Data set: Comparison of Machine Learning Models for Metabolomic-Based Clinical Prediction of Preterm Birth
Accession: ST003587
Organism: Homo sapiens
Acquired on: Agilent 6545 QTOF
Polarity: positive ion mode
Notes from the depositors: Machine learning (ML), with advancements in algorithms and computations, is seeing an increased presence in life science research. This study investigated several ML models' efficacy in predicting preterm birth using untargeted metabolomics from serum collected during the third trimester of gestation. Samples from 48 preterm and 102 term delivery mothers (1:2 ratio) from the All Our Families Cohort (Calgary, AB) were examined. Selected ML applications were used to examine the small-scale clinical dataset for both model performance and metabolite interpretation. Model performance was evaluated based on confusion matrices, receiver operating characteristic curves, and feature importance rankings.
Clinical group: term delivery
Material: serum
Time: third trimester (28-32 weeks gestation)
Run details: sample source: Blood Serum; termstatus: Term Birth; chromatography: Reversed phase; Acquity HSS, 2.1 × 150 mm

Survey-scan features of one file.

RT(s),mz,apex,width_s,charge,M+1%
290,215.125,1.0e3,5,-,-
290,895.516,7.9e2,11,-,-
290,203.065,6.0e2,6,-,-
290,260.139,5.6e2,3,-,-
290,475.324,5.0e2,3,-,-
290,781.949,4.7e2,13,-,-
290,949.547,4.7e2,22,-,-
290,837.985,4.5e2,17,-,-
290,844.489,4.0e2,24,-,-
290,594.343,1.2e3,15,-,-
290,613.338,1.0e3,3,1,34
290,318.164,9.9e2,3,-,-
290,144.549,5.6e2,4,-,-
290,257.098,4.9e2,5,-,-
290,197.116,4.8e2,6,-,-
290,753.937,4.7e2,14,-,-
290,861.995,4.6e2,12,-,-
290,676.668,4.3e2,3,3,137
290,311.079,4.1e2,3,-,-
290,527.817,4.0e2,13,-,-
290,472.282,3.8e2,15,-,-
290,790.456,3.8e2,12,2,104
290,95.086,7.7e2,5,-,-
290,233.114,5.5e2,7,-,-
290,151.075,4.4e2,4,-,-
290,973.063,4.0e2,14,2,108
290,713.410,3.8e2,18,-,-
291,957.571,1.2e3,17,-,-
291,483.275,8.8e2,15,-,-
291,201.112,6.9e2,4,-,-
291,698.404,6.4e2,13,2,89
291,837.481,5.5e2,15,-,-
291,153.554,4.8e2,2,-,-
291,297.180,2.6e3,3,1,16
291,123.080,8.6e2,6,-,-
291,942.045,7.1e2,11,2,85
291,109.101,7.1e2,8,-,-
291,247.054,6.4e2,8,-,-
291,137.059,5.6e2,3,-,-
291,917.027,3.8e2,14,-,-
291,421.239,1.7e3,6,1,20
291,212.125,1.2e3,7,-,-
291,886.512,9.2e2,13,1,45
291,733.423,4.4e2,20,-,-
292,950.548,7.7e2,12,2,85
292,483.776,6.1e2,16,-,-
292,893.017,4.1e2,12,-,-
292,124.534,4.0e2,3,-,-
292,902.020,4.0e2,11,-,-
292,231.121,3.8e2,4,-,-
292,846.504,1.9e3,18,1,47
292,788.465,8.5e2,16,-,-
292,317.155,7.2e2,8,-,-
292,461.292,7.2e2,12,2,51
292,997.077,5.5e2,11,1,76
292,951.550,4.9e2,11,-,-
292,894.014,3.9e2,16,-,-
292,172.133,1.5e3,8,-,-
292,98.975,4.6e2,2,-,-
292,972.560,4.5e2,18,-,-
292,98.044,4.4e2,3,-,-
293,195.118,1.3e3,8,-,-
293,941.543,8.3e2,13,-,-
293,352.164,7.6e2,4,-,-
293,893.517,5.9e2,12,-,-
293,902.521,4.4e2,15,-,-
293,360.174,4.2e2,3,-,-
293,372.225,8.2e2,4,-,-
293,754.438,5.4e2,11,2,59
293,167.106,4.2e2,7,-,-
293,162.089,4.2e2,2,-,-
294,538.808,1.0e3,17,-,-
294,525.302,6.6e2,18,-,-
294,182.087,6.5e2,5,-,-
294,257.135,6.4e2,4,-,-
294,227.088,5.8e2,16,-,-
294,703.413,5.7e2,14,-,-
294,997.578,6.6e2,11,1,56
294,899.531,6.3e2,17,-,-
294,315.136,6.1e2,4,-,-
294,140.107,5.2e2,3,-,-
294,958.572,7.0e2,18,-,-
294,809.470,6.0e2,11,2,95
294,516.826,5.2e2,14,2,71
294,865.004,4.7e2,12,-,-
295,539.311,8.3e2,13,2,39
295,948.548,4.2e2,17,2,92
295,265.140,4.7e2,7,-,-
295,601.350,3.9e2,15,-,-
295,594.844,8.5e2,15,-,-
295,182.190,8.4e2,3,-,-
295,483.289,7.7e2,3,-,-
295,865.504,5.7e2,11,-,-
295,281.185,4.2e2,3,-,-
296,199.093,1.8e3,3,-,-
296,706.414,5.7e2,16,-,-
296,297.093,5.3e2,4,-,-
296,246.169,4.3e2,5,-,-
296,387.161,5.2e2,3,-,-
296,900.528,4.5e2,24,1,76
296,486.188,4.7e2,2,-,-
296,91.006,3.9e2,5,-,-
296,221.078,3.9e2,3,-,-
297,340.177,1.0e3,3,2,36
297,657.373,5.1e2,3,-,-
297,572.360,4.3e2,12,-,-
297,178.086,3.8e2,3,-,-
297,705.912,1.1e3,14,-,-
298,183.101,6.5e2,4,-,-
298,920.536,5.2e2,15,2,89
298,140.596,4.9e2,2,-,-
298,238.143,3.8e2,3,-,-
298,435.218,3.8e2,6,-,-
298,109.064,1.3e3,4,-,-
298,169.086,1.1e3,4,-,-
298,636.370,5.2e2,19,-,-
298,121.089,4.5e2,3,-,-
298,279.181,2.1e3,4,1,21
298,140.094,1.9e3,3,-,-
298,650.379,9.7e2,16,2,40
298,124.533,5.4e2,3,-,-
298,184.132,4.8e2,4,-,-
298,976.070,3.9e2,9,-,-
299,207.063,5.5e2,5,-,-
299,657.384,4.3e2,7,-,-
299,802.477,4.2e2,21,-,-
299,382.187,3.9e2,2,-,-
299,465.265,9.3e2,6,-,-
299,213.146,8.4e2,4,-,-
299,649.876,1.2e3,15,1,31
299,210.110,6.2e2,4,-,-
299,211.131,6.1e2,6,-,-
299,814.480,4.7e2,16,-,-
299,147.043,4.3e2,2,-,-
299,222.111,3.8e2,3,-,-
300,705.411,1.4e3,14,-,-
300,712.417,4.7e2,19,-,-
300,976.570,4.6e2,13,-,-
300,231.122,1.0e3,4,-,-
300,196.094,6.3e2,7,-,-
300,179.063,2.6e3,4,-,-
300,207.099,2.4e3,6,-,-
300,760.944,1.2e3,15,2,112
300,164.556,7.1e2,3,-,-
300,935.546,4.3e2,26,-,-
300,956.554,4.0e2,17,-,-
301,175.073,1.0e3,4,-,-
301,691.412,4.6e2,22,-,-
301,767.952,4.2e2,18,2,108
301,281.098,8.5e2,8,-,-
301,223.129,4.5e2,6,-,-
301,747.437,4.1e2,20,-,-
301,872.013,1.0e3,13,1,63
301,213.110,6.2e2,5,-,-
301,372.224,5.7e2,3,-,-
301,873.514,4.1e2,17,-,-
301,936.544,3.8e2,13,1,88
302,816.479,1.3e3,13,1,60
302,362.190,9.0e2,4,-,-
302,761.947,6.7e2,11,2,51
302,219.062,3.9e2,3,-,-
302,105.033,4.1e2,2,-,-
302,361.182,7.0e2,8,-,-
302,823.987,4.5e2,15,-,-
302,925.545,4.3e2,14,-,-
302,131.001,3.8e2,3,-,-
303,153.090,1.4e3,4,-,-
303,257.099,6.3e2,4,-,-
303,125.541,5.9e2,3,-,-
303,181.083,1.5e3,4,-,-
303,816.980,1.2e3,14,-,-
303,171.101,5.7e2,9,-,-
303,188.128,5.0e2,2,-,-
303,95.086,4.0e2,3,-,-
303,712.919,3.9e2,10,-,-
303,114.091,7.0e2,3,-,-
304,880.512,4.1e2,19,-,-
304,172.076,4.4e2,3,-,-
304,401.177,6.9e2,4,-,-
304,984.083,6.3e2,13,2,66
304,244.107,4.5e2,2,-,-
304,257.135,4.3e2,5,-,-
305,219.099,1.1e3,3,-,-
305,823.485,5.5e2,14,-,-
305,272.154,1.2e3,6,-,-
305,872.515,1.2e3,14,-,-
305,927.547,1.1e3,13,2,101
305,858.502,3.8e2,20,-,-
305,221.114,2.6e3,5,1,16
305,177.088,1.8e3,4,-,-
305,188.164,4.4e2,3,-,-
306,983.080,7.9e2,13,2,128
306,509.291,5.4e2,6,-,-
306,150.089,1.9e3,11,-,-
306,212.059,1.4e3,6,-,-
306,928.548,6.7e2,14,-,-
306,221.078,5.0e2,8,-,-
306,251.185,2.7e3,5,1,12
306,124.557,2.5e3,7,-,-
306,335.136,1.8e3,5,-,-
306,317.962,4.7e2,7,-,-
307,145.070,1.5e3,6,-,-
307,189.089,2.7e3,4,-,-
307,226.967,5.7e2,7,-,-
307,125.059,4.8e2,6,-,-
307,442.980,4.2e2,4,-,-
307,83.085,4.2e2,5,-,-
307,239.088,2.2e3,4,-,-
307,104.043,1.4e3,6,-,-
307,213.146,8.7e2,3,-,-
307,384.203,6.6e2,4,-,-
308,125.096,5.9e2,5,-,-
308,934.550,4.2e2,17,-,-
308,359.166,4.1e2,5,-,-
308,267.994,1.8e3,6,-,-
308,879.020,4.9e2,14,2,107
308,594.360,4.6e2,4,-,-
308,309.020,4.0e2,6,-,-
309,483.292,6.0e2,3,-,-
309,682.238,4.1e2,3,2,66
309,663.266,4.6e2,3,2,61
309,163.007,4.1e2,4,-,-
309,109.101,5.7e2,5,-,-
309,674.256,3.9e2,2,2,63
310,287.146,1.5e3,12,-,-
310,247.093,9.8e2,5,-,-
310,157.133,7.5e2,4,-,-
310,167.070,4.9e2,4,-,-
311,269.098,1.8e3,3,-,-
311,405.208,6.6e2,8,-,-
312,240.120,1.7e3,4,-,-
312,224.126,1.0e3,3,-,-
312,406.215,8.4e2,4,-,-
312,210.111,4.4e2,4,-,-
312,935.053,4.4e2,11,-,-
313,267.156,1.8e3,3,-,-
313,249.109,1.8e3,6,-,-
313,345.187,5.6e2,4,-,-
313,553.318,4.3e2,3,-,-
313,285.130,2.6e3,4,-,-
313,263.125,1.0e3,4,-,-
313,167.107,8.6e2,4,-,-
313,135.044,6.5e2,4,-,-
313,317.192,2.2e3,8,1,15
313,107.513,6.1e2,3,-,-
313,172.072,4.3e2,4,-,-
314,291.111,1.7e3,11,-,-
314,208.130,1.3e3,4,-,-
314,194.117,1.1e3,4,-,-
315,217.106,1.7e3,4,-,-
315,255.119,2.7e3,5,1,14
315,123.057,1.1e3,10,-,-
315,173.080,5.6e2,6,-,-
315,403.192,5.4e2,4,-,-
315,739.739,4.9e2,4,2,82
315,312.143,4.7e2,4,-,-
315,731.757,8.0e2,4,2,63
315,728.749,7.6e2,4,2,84
315,491.490,5.5e2,4,3,88
315,736.732,4.7e2,4,2,74
315,148.544,4.2e2,3,-,-
316,130.122,2.2e3,3,-,-
316,283.114,2.0e3,4,-,-
316,725.744,4.4e2,3,-,-
316,295.151,1.4e3,12,-,-
316,207.159,1.2e3,11,-,-
316,428.229,4.7e2,3,-,-
316,321.130,9.6e2,7,-,-
317,996.588,4.2e2,11,-,-
318,353.119,1.6e3,3,-,-
318,227.088,1.6e3,3,-,-
318,383.202,1.2e3,5,-,-
318,299.145,7.8e2,6,-,-
318,210.146,5.5e2,3,-,-
318,386.240,4.9e2,4,-,-
318,429.171,1.8e3,6,1,22
318,337.124,4.8e2,3,-,-
319,172.133,4.1e2,2,-,-
319,277.103,3.8e2,8,-,-
319,327.139,8.0e2,5,-,-
320,287.124,4.0e2,2,-,-
320,225.146,4.6e2,4,-,-
320,479.280,1.8e3,7,1,26
320,265.103,8.0e2,7,-,-
320,186.149,4.5e2,4,-,-
321,450.240,4.7e2,3,-,-
321,231.022,9.4e2,3,-,-
321,449.234,5.3e2,8,-,-
321,228.128,4.9e2,7,-,-
321,245.114,1.0e3,4,-,-
322,221.114,2.7e3,5,1,14
322,191.067,3.8e2,9,-,-
322,389.212,7.0e2,3,-,-
322,163.073,5.6e2,3,-,-
322,112.084,5.5e2,9,-,-
323,275.088,5.9e2,4,-,-
323,171.049,3.9e2,4,-,-
323,209.048,1.2e3,8,-,-
324,215.065,2.4e3,9,1,13
324,218.211,2.0e3,3,-,-
324,289.143,4.4e2,3,-,-
324,153.091,9.9e2,11,-,-
324,447.219,5.2e2,3,-,-
324,250.073,4.1e2,6,-,-
324,277.140,6.0e2,9,-,-
325,223.130,2.6e3,4,1,14
325,213.120,5.8e2,4,-,-
325,331.171,5.8e2,11,-,-
325,223.093,2.1e3,8,-,-
325,125.541,1.2e3,12,-,-
325,197.117,1.1e3,3,-,-
325,291.119,5.3e2,6,-,-
325,208.064,4.0e2,7,-,-
325,638.723,1.8e3,3,2,54
325,619.750,1.6e3,3,2,54
325,630.740,8.0e2,3,2,48
325,220.102,5.1e2,3,-,-
326,523.307,1.1e3,7,-,-
326,197.078,9.4e2,3,-,-
326,369.150,1.4e3,3,-,-
326,167.038,4.5e2,11,-,-
326,122.096,3.8e2,8,-,-
327,183.101,4.0e2,4,-,-
327,145.035,3.8e2,28,-,-
327,247.087,6.9e2,3,-,-
327,107.070,4.3e2,2,-,-
327,355.134,3.9e2,3,-,-
327,163.133,1.9e3,3,-,-
327,221.078,1.2e3,4,-,-
327,145.017,4.1e2,2,-,-
327,140.068,3.8e2,7,-,-
328,295.114,3.8e2,12,-,-
328,493.260,4.0e2,5,-,-
328,241.104,2.0e3,4,-,-
329,223.169,8.3e2,4,-,-
329,123.080,1.4e3,4,-,-
329,279.119,1.2e3,9,-,-
329,109.064,3.9e2,3,-,-
330,213.049,7.1e2,3,-,-
330,125.096,5.6e2,12,-,-
330,171.101,8.8e2,12,-,-
330,309.166,7.6e2,10,-,-
330,165.067,6.2e2,4,-,-
330,291.180,3.9e2,2,-,-
330,273.168,2.0e3,3,1,15
330,233.075,1.2e3,4,-,-
330,227.059,1.2e3,3,-,-
330,255.157,6.8e2,4,-,-
330,433.239,6.5e2,3,-,-
330,287.146,5.5e2,4,-,-
330,282.166,4.0e2,4,-,-
331,134.547,1.6e3,3,-,-
331,235.094,9.2e2,4,-,-
331,139.006,6.1e2,5,-,-
331,268.085,4.9e2,2,-,-
331,491.244,4.5e2,2,-,-
331,211.093,1.8e3,4,-,-
331,567.333,7.8e2,6,-,-
331,160.957,4.6e2,38,-,-
332,309.130,8.0e2,7,-,-
332,277.102,5.2e2,5,-,-
332,215.127,8.2e2,4,-,-
332,156.559,4.7e2,3,-,-
332,247.093,4.5e2,6,-,-
332,271.151,2.5e3,18,-,-
332,345.187,1.8e3,10,1,18
332,208.102,3.8e2,3,-,-
333,233.138,3.8e2,3,-,-
333,176.104,4.4e2,3,-,-
333,272.154,3.9e2,16,-,-
334,329.155,7.2e2,12,-,-
334,202.017,1.4e3,3,-,-
334,375.197,4.6e2,8,-,-
334,155.125,4.1e2,3,-,-
335,160.991,2.1e3,3,-,-
335,208.034,7.9e2,4,-,-
335,198.148,7.8e2,4,-,-
335,235.153,7.6e2,6,-,-
335,305.098,6.5e2,3,-,-
335,217.989,4.8e2,3,-,-
335,262.986,3.8e2,2,-,-
335,101.059,6.9e2,7,-,-
335,197.115,8.6e2,5,-,-
335,312.149,4.8e2,13,-,-
335,206.115,4.0e2,4,-,-
335,137.053,3.8e2,4,-,-
336,213.073,4.1e2,2,-,-
336,91.006,4.3e2,11,-,-
336,249.109,2.6e3,10,-,-
336,331.151,6.1e2,4,-,-
337,244.263,5.2e2,6,-,-
337,285.166,1.6e3,3,-,-
337,419.223,5.5e2,9,-,-
337,126.549,5.5e2,7,-,-
337,238.141,3.8e2,3,-,-
338,271.114,2.7e3,5,1,15
338,135.554,1.8e3,4,-,-
338,109.101,8.3e2,6,-,-
338,172.028,8.2e2,3,-,-
338,450.274,6.5e2,9,-,-
